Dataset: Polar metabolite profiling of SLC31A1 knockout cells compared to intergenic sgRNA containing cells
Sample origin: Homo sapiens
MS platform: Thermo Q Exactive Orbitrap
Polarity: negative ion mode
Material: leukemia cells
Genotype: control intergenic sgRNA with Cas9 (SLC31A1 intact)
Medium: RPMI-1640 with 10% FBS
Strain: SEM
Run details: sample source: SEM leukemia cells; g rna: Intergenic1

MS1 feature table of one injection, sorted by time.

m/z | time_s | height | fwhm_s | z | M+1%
219.015 | 420 | 2.6e5 | 8 | - | -
274.057 | 420 | 2.6e5 | 41 | - | -
127.040 | 420 | 2.6e5 | 22 | - | -
393.085 | 420 | 2.6e5 | 15 | - | -
395.000 | 420 | 2.5e5 | 9 | - | -
381.084 | 420 | 2.4e5 | 13 | - | -
292.068 | 420 | 2.0e5 | 7 | - | -
137.036 | 420 | 1.9e5 | 38 | - | -
109.029 | 420 | 1.8e5 | 13 | - | -
331.067 | 421 | 1.8e6 | 16 | - | -
237.062 | 421 | 1.2e6 | 12 | - | -
169.014 | 421 | 6.1e5 | 21 | - | -
213.041 | 421 | 4.8e5 | 17 | - | -
102.020 | 421 | 4.5e5 | 9 | - | -
495.080 | 421 | 4.4e5 | 10 | - | -
187.042 | 421 | 4.0e5 | 6 | - | -
165.019 | 421 | 3.9e5 | 44 | - | -
520.960 | 421 | 3.4e5 | 7 | - | -
380.985 | 421 | 2.2e5 | 39 | - | -
381.970 | 421 | 2.2e5 | 8 | - | -
346.078 | 421 | 2.0e5 | 7 | - | -
289.056 | 422 | 2.2e6 | 15 | - | -
139.004 | 422 | 3.5e5 | 11 | - | -
253.035 | 422 | 3.0e5 | 15 | - | -
188.057 | 422 | 2.3e5 | 14 | - | -
236.049 | 422 | 1.8e5 | 7 | - | -
203.037 | 423 | 8.0e5 | 7 | - | -
198.041 | 423 | 7.8e5 | 17 | - | -
377.072 | 423 | 6.8e5 | 23 | - | -
156.030 | 423 | 6.5e5 | 13 | - | -
261.025 | 423 | 3.6e5 | 12 | - | -
172.030 | 423 | 3.5e5 | 5 | - | -
289.038 | 423 | 3.1e5 | 10 | - | -
335.083 | 423 | 2.9e5 | 5 | - | -
323.041 | 423 | 2.7e5 | 6 | - | -
231.062 | 423 | 2.5e5 | 9 | - | -
731.038 | 423 | 2.0e5 | 8 | - | -
204.051 | 424 | 1.6e6 | 10 | - | -
173.026 | 424 | 1.2e6 | 7 | - | -
249.062 | 424 | 1.0e6 | 13 | - | -
71.014 | 424 | 9.9e5 | 5 | - | -
437.074 | 424 | 4.2e5 | 16 | - | -
594.962 | 424 | 3.3e5 | 14 | - | -
191.056 | 424 | 2.7e5 | 21 | - | -
481.100 | 424 | 2.0e5 | 8 | - | -
361.041 | 424 | 2.0e5 | 6 | - | -
321.985 | 424 | 1.9e5 | 31 | - | -
398.966 | 424 | 1.8e5 | 31 | - | -
203.020 | 425 | 1.6e6 | 12 | 1 | 11
174.041 | 425 | 8.4e5 | 16 | - | -
387.038 | 425 | 4.5e5 | 8 | - | -
301.038 | 425 | 3.4e5 | 7 | - | -
598.992 | 425 | 2.8e5 | 8 | - | -
246.030 | 425 | 2.4e5 | 9 | - | -
87.045 | 425 | 2.1e5 | 25 | - | -
377.053 | 427 | 1.6e6 | 9 | 1 | 16
247.027 | 427 | 9.8e5 | 13 | - | -
419.064 | 427 | 7.1e5 | 18 | - | -
277.037 | 427 | 6.9e5 | 14 | - | -
554.984 | 427 | 6.8e5 | 8 | - | -
74.991 | 427 | 4.1e5 | 6 | - | -
293.034 | 427 | 2.1e5 | 37 | - | -
194.046 | 427 | 1.9e5 | 31 | - | -
261.980 | 427 | 1.7e5 | 12 | - | -
556.982 | 428 | 1.3e6 | 14 | 1 | 32
333.027 | 428 | 9.4e5 | 14 | 1 | 15
132.030 | 428 | 5.3e5 | 10 | - | -
587.111 | 428 | 4.5e5 | 10 | - | -
376.058 | 428 | 3.9e5 | 8 | - | -
232.054 | 428 | 3.8e5 | 12 | - | -
115.004 | 428 | 3.7e5 | 21 | - | -
304.048 | 428 | 3.6e5 | 8 | - | -
355.052 | 428 | 2.8e5 | 12 | - | -
134.046 | 428 | 2.7e5 | 13 | - | -
154.051 | 428 | 2.5e5 | 35 | - | -
504.067 | 428 | 1.8e5 | 12 | - | -
629.124 | 428 | 1.6e5 | 8 | - | -
463.053 | 429 | 2.0e6 | 10 | 1 | 20
72.993 | 429 | 1.5e6 | 8 | - | -
363.038 | 429 | 1.3e6 | 14 | 1 | 21
593.959 | 429 | 1.1e6 | 15 | - | -
401.053 | 429 | 4.5e5 | 10 | - | -
442.959 | 429 | 3.6e5 | 8 | - | -
332.043 | 429 | 1.9e5 | 10 | - | -
157.025 | 429 | 1.9e5 | 9 | - | -
244.015 | 430 | 9.5e5 | 9 | - | -
349.059 | 430 | 7.7e5 | 14 | - | -
431.064 | 430 | 5.3e5 | 10 | - | -
462.057 | 430 | 5.1e5 | 10 | - | -
215.838 | 430 | 4.8e5 | 12 | - | -
316.739 | 430 | 3.6e5 | 9 | - | -
332.031 | 430 | 3.0e5 | 12 | - | -
417.048 | 430 | 2.5e5 | 13 | - | -
113.036 | 430 | 2.0e5 | 8 | - | -
494.096 | 430 | 1.8e5 | 10 | - | -
126.905 | 431 | 2.1e6 | 10 | - | -
122.085 | 431 | 1.9e6 | 12 | - | -
387.821 | 431 | 1.4e6 | 12 | - | -
116.072 | 431 | 1.2e6 | 10 | - | -
354.068 | 431 | 1.2e6 | 8 | - | -
276.053 | 431 | 1.0e6 | 7 | - | -
389.819 | 431 | 7.0e5 | 12 | - | -
505.064 | 431 | 6.9e5 | 15 | 1 | 22
347.043 | 431 | 4.7e5 | 10 | - | -
394.080 | 431 | 3.3e5 | 9 | - | -
161.002 | 431 | 2.7e5 | 7 | - | -
318.737 | 431 | 2.7e5 | 6 | - | -
197.046 | 431 | 2.6e5 | 14 | - | -
217.836 | 431 | 2.5e5 | 10 | - | -
332.062 | 431 | 2.1e5 | 23 | - | -
178.983 | 431 | 1.6e5 | 12 | - | -
189.041 | 432 | 1.2e6 | 13 | - | -
361.058 | 432 | 1.0e6 | 10 | - | -
273.025 | 432 | 2.7e5 | 13 | - | -
94.030 | 432 | 2.2e5 | 14 | - | -
380.101 | 432 | 2.0e5 | 9 | - | -
321.019 | 432 | 2.0e5 | 13 | - | -
365.009 | 432 | 1.9e5 | 12 | - | -
317.032 | 432 | 1.7e5 | 8 | - | -
123.056 | 432 | 1.7e5 | 37 | - | -
304.036 | 433 | 4.1e5 | 8 | - | -
393.095 | 433 | 3.2e5 | 8 | - | -
348.063 | 433 | 3.0e5 | 14 | - | -
397.099 | 433 | 2.3e5 | 18 | - | -
87.009 | 435 | 1.4e6 | 16 | - | -
313.020 | 435 | 1.4e6 | 12 | 1 | 17
305.032 | 435 | 1.3e6 | 16 | 1 | 13
270.073 | 435 | 8.6e5 | 10 | - | -
144.030 | 435 | 6.3e5 | 12 | - | -
433.043 | 435 | 5.5e5 | 15 | 1 | 20
336.075 | 435 | 5.1e5 | 8 | - | -
441.089 | 435 | 2.9e5 | 7 | - | -
86.025 | 435 | 2.8e5 | 18 | - | -
241.035 | 435 | 2.7e5 | 22 | - | -
135.056 | 435 | 2.5e5 | 39 | - | -
469.083 | 435 | 2.2e5 | 14 | - | -
395.000 | 435 | 2.0e5 | 12 | - | -
353.037 | 435 | 2.0e5 | 8 | - | -
318.055 | 435 | 2.0e5 | 20 | - | -
244.046 | 435 | 1.8e5 | 21 | - | -
151.026 | 435 | 1.7e5 | 5 | - | -
130.051 | 435 | 1.7e5 | 12 | - | -
131.035 | 436 | 2.0e6 | 10 | - | -
309.083 | 436 | 1.3e6 | 16 | 1 | 14
361.022 | 436 | 8.8e5 | 9 | - | -
161.046 | 436 | 5.9e5 | 12 | - | -
124.040 | 436 | 5.6e5 | 25 | - | -
214.036 | 436 | 4.5e5 | 13 | - | -
409.062 | 436 | 4.2e5 | 9 | - | -
254.067 | 436 | 3.8e5 | 12 | - | -
240.063 | 436 | 2.6e5 | 9 | - | -
364.069 | 436 | 2.6e5 | 15 | - | -
439.073 | 436 | 2.1e5 | 17 | - | -
142.051 | 437 | 4.8e5 | 22 | - | -
360.026 | 437 | 3.0e5 | 8 | - | -
99.045 | 437 | 2.8e5 | 12 | - | -
392.064 | 437 | 2.6e5 | 8 | - | -
172.062 | 437 | 2.1e5 | 12 | - | -
221.067 | 438 | 5.5e5 | 14 | - | -
425.057 | 438 | 2.0e5 | 13 | - | -
451.090 | 438 | 1.7e5 | 7 | - | -
171.041 | 439 | 2.3e6 | 12 | 1 | 7
359.062 | 439 | 2.3e6 | 33 | 1 | 20
586.993 | 439 | 5.6e5 | 9 | 1 | 30
343.068 | 439 | 4.3e5 | 18 | - | -
112.040 | 439 | 3.5e5 | 32 | - | -
383.047 | 439 | 3.1e5 | 7 | - | -
334.078 | 439 | 2.8e5 | 17 | - | -
465.069 | 439 | 2.4e5 | 16 | - | -
535.074 | 439 | 2.3e5 | 9 | - | -
393.048 | 439 | 2.0e5 | 7 | - | -
121.041 | 439 | 1.8e5 | 38 | - | -
153.992 | 439 | 1.8e5 | 13 | - | -
307.048 | 440 | 7.8e5 | 22 | - | -
85.029 | 440 | 4.8e5 | 15 | - | -
257.030 | 440 | 4.6e5 | 18 | - | -
335.043 | 440 | 4.4e5 | 13 | - | -
391.052 | 440 | 4.3e5 | 14 | - | -
391.033 | 440 | 3.5e5 | 8 | - | -
372.971 | 440 | 3.0e5 | 9 | - | -
115.040 | 440 | 2.7e5 | 32 | - | -
187.073 | 440 | 2.4e5 | 12 | - | -
220.083 | 440 | 2.1e5 | 23 | - | -
232.046 | 440 | 2.1e5 | 22 | - | -
239.020 | 440 | 2.1e5 | 37 | - | -
104.035 | 440 | 2.0e5 | 8 | - | -
493.064 | 440 | 2.0e5 | 10 | - | -
197.913 | 440 | 1.8e5 | 40 | - | -
152.996 | 442 | 9.3e5 | 10 | - | -
294.993 | 442 | 2.7e5 | 8 | - | -
416.947 | 442 | 2.2e5 | 40 | - | -
394.930 | 442 | 1.8e5 | 6 | - | -
458.902 | 443 | 2.3e6 | 30 | - | -
245.039 | 443 | 1.1e6 | 14 | - | -
243.015 | 443 | 5.4e5 | 14 | - | -
298.003 | 443 | 5.2e5 | 14 | - | -
197.996 | 443 | 4.1e5 | 39 | - | -
200.056 | 443 | 2.8e5 | 16 | - | -
223.025 | 443 | 2.8e5 | 16 | - | -
187.098 | 443 | 2.6e5 | 10 | - | -
